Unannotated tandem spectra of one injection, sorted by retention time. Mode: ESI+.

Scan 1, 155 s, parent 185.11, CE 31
over 50%	110.07
20 to 50%	167.02
up to 5%	111.11; 139.05; 157.11

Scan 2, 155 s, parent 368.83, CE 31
over 50%	185.08; 341.22
20 to 50%	324.29; 338.09; 350.28; 351.13
5 to 20%	281.08; 325.29; 339.29; 340.52

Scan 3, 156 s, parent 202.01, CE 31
over 50%	159.10
20 to 50%	183.06; 184.09
5 to 20%	128.98; 142.02; 143.21; 155.19; 157.18; 160.12; 185.13

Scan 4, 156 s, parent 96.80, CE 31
over 50%	69.14; 79.15
20 to 50%	55.13; 97.20
5 to 20%	67.17; 68.49; 78.23

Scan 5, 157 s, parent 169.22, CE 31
over 50%	151.11
5 to 20%	150.10
up to 5%	139.14; 152.11

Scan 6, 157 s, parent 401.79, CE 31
over 50%	360.11; 384.14; 385.18
20 to 50%	356.07; 357.24; 358.21; 373.26; 383.05
5 to 20%	359.27; 381.17

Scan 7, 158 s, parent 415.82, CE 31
over 50%	356.09; 398.27; 399.09
20 to 50%	355.42; 397.37
5 to 20%	343.13; 357.19; 371.23; 393.22; 406.22

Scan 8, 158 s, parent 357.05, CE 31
over 50%	340.11

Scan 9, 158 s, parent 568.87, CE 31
over 50%	223.14
5 to 20%	224.19; 447.22; 510.73; 511.86; 516.89; 535.90; 556.91
up to 5%	536.76; 546.37

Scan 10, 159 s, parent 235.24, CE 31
over 50%	86.13
up to 5%	87.19; 168.13

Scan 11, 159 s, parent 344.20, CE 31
over 50%	327.14

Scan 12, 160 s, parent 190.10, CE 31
over 50%	171.99
20 to 50%	190.04
5 to 20%	144.08; 173.10
up to 5%	145.21; 162.18

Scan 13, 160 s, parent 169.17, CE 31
over 50%	151.12
20 to 50%	150.20
up to 5%	123.16; 141.13; 152.18

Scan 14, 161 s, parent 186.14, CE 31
over 50%	110.10; 167.08
20 to 50%	168.24; 169.08
5 to 20%	111.10; 123.22; 126.11; 139.15; 156.94; 170.02

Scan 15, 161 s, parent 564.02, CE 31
over 50%	312.43; 505.05; 510.90; 543.88
20 to 50%	417.23; 425.29; 462.27; 468.24; 502.60; 555.15

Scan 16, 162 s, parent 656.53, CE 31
over 50%	644.58; 645.24
20 to 50%	595.41
5 to 20%	245.03; 563.14; 623.38; 630.31; 636.90; 643.18; 647.48

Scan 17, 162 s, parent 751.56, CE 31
over 50%	623.41; 718.55
20 to 50%	237.25; 336.27; 578.33; 624.44; 702.58; 722.66; 723.58; 739.62

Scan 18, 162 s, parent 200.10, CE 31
over 50%	154.17
5 to 20%	182.96

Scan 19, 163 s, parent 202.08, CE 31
over 50%	156.03
20 to 50%	155.08
5 to 20%	185.02
up to 5%	154.09; 157.15; 184.01

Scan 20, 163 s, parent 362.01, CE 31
over 50%	344.09

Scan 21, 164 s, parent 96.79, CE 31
over 50%	69.14
20 to 50%	79.09

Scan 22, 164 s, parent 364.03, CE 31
over 50%	345.17; 346.13

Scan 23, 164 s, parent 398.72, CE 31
over 50%	200.10
5 to 20%	154.08; 341.20
up to 5%	246.05; 299.21; 308.37; 352.17; 354.14; 380.20; 381.18

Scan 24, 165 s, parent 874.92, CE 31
over 50%	793.62; 823.02; 823.67; 830.54; 836.52; 862.94
20 to 50%	664.60; 817.30; 829.24; 853.22

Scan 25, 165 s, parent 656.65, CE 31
over 50%	644.85
20 to 50%	595.52
5 to 20%	591.14; 636.61; 643.27; 647.13; 647.80
up to 5%	563.20; 622.94; 623.57

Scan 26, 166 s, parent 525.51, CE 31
over 50%	483.94; 511.51
20 to 50%	245.05; 514.80
5 to 20%	217.16; 319.26; 416.22; 427.44; 476.58; 515.77

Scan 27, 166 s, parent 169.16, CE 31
over 50%	151.12
20 to 50%	150.18
5 to 20%	152.10
up to 5%	123.08; 141.24

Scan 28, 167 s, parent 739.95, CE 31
over 50%	644.95; 674.26
20 to 50%	669.94; 681.41; 687.39
5 to 20%	235.24; 263.11; 664.25; 675.03; 682.08

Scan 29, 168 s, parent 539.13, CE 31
over 50%	377.17

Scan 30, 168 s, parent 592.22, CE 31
over 50%	483.87
20 to 50%	235.12; 263.06; 511.32
5 to 20%	426.00; 448.63; 449.29; 504.02; 515.82; 566.79

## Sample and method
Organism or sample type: Rattus norvegicus
Instrument: Thermo Q Exactive Orbitrap
Method: positive mode, reversed phase C18-PFP
Material: brain tissue
Sample: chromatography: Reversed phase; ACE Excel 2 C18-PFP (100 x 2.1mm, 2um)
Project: Cocaine administration and withdrawal
